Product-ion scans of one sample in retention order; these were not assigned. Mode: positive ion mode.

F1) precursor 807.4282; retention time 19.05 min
[95.0858] 20
[247.1014] 13
[297.1881] 13
[313.1799] 13
[355.1972] 18
[357.2086] 23
[373.2018] 41
[374.1931] 12
[391.2113] 36
[399.2234] 13
[417.2238] 12
[789.4238] 100
[790.4300] 52
[791.4426] 14

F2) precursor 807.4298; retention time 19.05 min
[95.0855] 12
[247.0988] 11
[297.1898] 13
[299.1274] 9
[313.1878] 13
[355.1890] 15
[357.2062] 24
[373.1997] 41
[374.2143] 10
[391.2082] 28
[417.2212] 9
[789.4142] 100
[790.4220] 40
[791.3964] 11

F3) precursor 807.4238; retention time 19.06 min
[95.0865] 16
[247.0947] 10
[297.1906] 15
[313.1739] 17
[355.1909] 12
[357.2090] 22
[373.2028] 48
[391.2122] 44
[392.2245] 11
[417.2255] 11
[771.4504] 10
[789.4171] 100
[790.4230] 63
[791.4214] 14

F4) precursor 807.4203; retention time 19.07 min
[247.0929] 12
[257.1157] 11
[297.1863] 10
[313.1768] 11
[355.1979] 11
[357.2027] 17
[358.2197] 9
[373.1996] 41
[374.2040] 9
[391.2132] 38
[771.3948] 15
[789.4242] 100
[790.4391] 70
[791.4259] 20

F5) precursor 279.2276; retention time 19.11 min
[67.0542] 75
[79.0590] 10
[81.0707] 100
[82.0720] 10
[83.0866] 7
[93.0713] 8
[95.0858] 75
[107.0867] 10
[109.1015] 39
[119.0851] 8
[121.1003] 6
[123.1177] 21
[131.0824] 5
[137.1328] 7

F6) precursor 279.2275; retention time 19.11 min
[65.0377] 5
[67.0545] 71
[69.0689] 8
[79.0560] 11
[81.0696] 100
[82.0746] 5
[83.0832] 6
[91.0528] 5
[93.0682] 12
[95.0860] 68
[96.0946] 6
[109.1012] 45
[121.0990] 5
[123.1167] 24

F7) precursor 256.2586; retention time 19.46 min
[71.0551] 17
[71.0866] 14
[74.0609] 35
[88.0750] 100
[97.1031] 22
[102.0909] 95
[103.0917] 15
[114.0915] 14
[116.1062] 39
[130.1247] 15
[135.1114] 16

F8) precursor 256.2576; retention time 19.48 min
[69.0701] 12
[71.0846] 25
[74.0591] 49
[81.0681] 7
[83.0885] 19
[86.0591] 9
[86.0970] 9
[88.0747] 100
[97.1007] 10
[102.0912] 62
[116.1073] 29
[117.1133] 10
[130.1225] 7
[144.1374] 7

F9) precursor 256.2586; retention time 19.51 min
[69.0686] 15
[71.0838] 19
[74.0616] 26
[81.0690] 7
[83.0859] 16
[85.1027] 7
[86.0640] 7
[88.0754] 100
[97.1031] 8
[100.0752] 9
[102.0919] 61
[116.1118] 15
[144.1395] 9
[158.1543] 13

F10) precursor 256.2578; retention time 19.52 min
[69.0696] 10
[71.0838] 21
[74.0603] 20
[81.0705] 11
[83.0870] 11
[85.1016] 11
[88.0754] 100
[89.0798] 10
[97.0616] 7
[97.0998] 10
[102.0911] 72
[111.1217] 10
[116.1080] 36
[130.1209] 16

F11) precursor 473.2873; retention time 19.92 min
[161.0956] 25
[191.0725] 20
[205.0877] 58
[206.0902] 14
[227.1409] 19
[241.1237] 10
[247.0969] 30
[271.1297] 10
[271.2064] 11
[297.1891] 100
[298.1805] 19
[315.2004] 21
[339.1956] 12
[357.2026] 28

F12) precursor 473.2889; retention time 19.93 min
[161.0973] 9
[191.0858] 11
[205.0881] 57
[206.0892] 17
[227.1468] 15
[247.0988] 16
[259.1386] 11
[271.1289] 10
[271.2088] 14
[297.1867] 100
[298.1855] 10
[315.1940] 15
[340.1985] 9
[357.2068] 24

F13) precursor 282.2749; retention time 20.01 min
[69.0707] 86
[71.0858] 26
[81.0693] 33
[83.0848] 100
[86.0593] 23
[93.0705] 29
[95.0879] 25
[97.0659] 27
[97.1024] 51
[100.0763] 28
[107.0862] 25
[109.1016] 20
[114.0919] 25
[135.1156] 21

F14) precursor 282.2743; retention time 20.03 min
[69.0705] 100
[71.0853] 33
[81.0694] 38
[83.0853] 91
[93.0707] 19
[95.0859] 34
[97.0662] 33
[97.1010] 73
[100.0768] 28
[109.1018] 26
[111.1164] 24
[114.0912] 35
[121.1027] 20
[135.1173] 20

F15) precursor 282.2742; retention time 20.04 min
[69.0696] 97
[71.0855] 31
[81.0693] 37
[83.0854] 100
[93.0702] 25
[95.0860] 42
[97.0657] 30
[97.1010] 66
[100.0762] 38
[107.0859] 21
[111.1156] 24
[114.0911] 27
[121.1022] 23
[135.1169] 21

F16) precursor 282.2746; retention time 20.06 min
[69.0696] 91
[71.0854] 33
[81.0699] 34
[83.0855] 100
[86.0596] 21
[93.0706] 24
[95.0860] 38
[97.0650] 28
[97.1009] 73
[100.0761] 32
[111.0811] 23
[111.1176] 24
[114.0911] 34
[135.1163] 20

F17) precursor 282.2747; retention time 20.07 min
[69.0698] 100
[71.0860] 26
[81.0697] 32
[83.0855] 98
[93.0712] 23
[95.0852] 45
[97.0656] 29
[97.1013] 66
[100.0760] 39
[111.0804] 23
[111.1159] 25
[114.0909] 27
[121.1018] 26
[135.1160] 23

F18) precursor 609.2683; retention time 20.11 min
[531.2382] 1
[549.2303] 1
[550.3177] 1
[559.2094] 2
[559.3030] 1
[591.2574] 3
[591.3308] 2
[592.2571] 2
[609.2708] 100

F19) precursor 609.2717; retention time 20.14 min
[517.2801] 1
[531.2621] 1
[550.2471] 2
[559.2308] 1
[577.2563] 1
[591.2684] 6
[592.2653] 2
[609.2708] 100

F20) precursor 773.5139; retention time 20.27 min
[175.1432] 6
[241.1980] 9
[259.2052] 27
[331.3547] 8
[333.2455] 17
[335.2545] 24
[336.2804] 10
[593.4302] 7
[611.4592] 100
[612.4708] 42
[613.4750] 12
[614.4781] 6
[719.5378] 7
[771.4947] 7

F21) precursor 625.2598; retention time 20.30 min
[335.2470] 5
[538.2672] 5
[543.5236] 4
[565.2469] 12
[582.2759] 4
[625.2645] 100

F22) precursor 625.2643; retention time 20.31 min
[273.2248] 3
[538.2449] 10
[565.2482] 9
[566.2512] 4
[581.2806] 3
[607.2483] 3
[607.3107] 3
[608.2614] 4
[625.2684] 100

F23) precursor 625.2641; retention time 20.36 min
[521.2310] 3
[521.2741] 3
[538.2523] 4
[538.2867] 4
[565.2577] 6
[565.3319] 2
[566.2714] 6
[569.6631] 2
[581.2752] 5
[581.3393] 3
[607.2702] 4
[609.2696] 2
[625.2697] 100

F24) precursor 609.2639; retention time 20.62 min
[148.0816] 3
[559.2313] 3
[591.2728] 16
[591.3931] 3
[592.2602] 7
[592.3693] 3
[609.2676] 100

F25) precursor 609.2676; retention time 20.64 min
[511.9390] 1
[515.2251] 1
[531.2393] 2
[549.2490] 1
[550.2664] 1
[559.2360] 2
[577.2329] 1
[591.2634] 12
[592.2581] 5
[593.2573] 1
[609.2697] 100

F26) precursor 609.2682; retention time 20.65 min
[515.3708] 1
[531.2357] 1
[532.2708] 1
[533.2476] 1
[550.2502] 1
[553.0872] 1
[559.2245] 1
[560.2488] 1
[560.3124] 1
[577.2253] 1
[591.2589] 14
[592.2694] 3
[593.2741] 1
[609.2707] 100

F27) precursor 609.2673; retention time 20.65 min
[531.2478] 2
[532.2303] 1
[549.3154] 1
[550.2424] 1
[559.2325] 1
[577.2474] 1
[591.2567] 11
[592.2694] 3
[593.2587] 1
[609.2720] 100

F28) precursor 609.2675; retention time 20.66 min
[531.2390] 2
[549.2559] 1
[559.2372] 2
[591.2598] 11
[592.2653] 5
[593.2762] 1
[609.2722] 100

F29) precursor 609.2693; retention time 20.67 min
[531.2403] 2
[532.2529] 1
[550.2610] 1
[559.2344] 1
[591.2638] 12
[591.4857] 1
[592.2589] 5
[593.2867] 1
[609.2712] 100

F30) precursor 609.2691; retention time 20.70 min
[531.2394] 2
[549.2502] 1
[550.2657] 1
[559.2380] 1
[577.2455] 1
[591.2610] 10
[592.2643] 4
[593.2667] 1
[609.2711] 100

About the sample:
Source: Eremophila glabra
MS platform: micrOTOF-Q II
This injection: material: leaf extract; setting: eremean; phylogenetic clade: h14
Study: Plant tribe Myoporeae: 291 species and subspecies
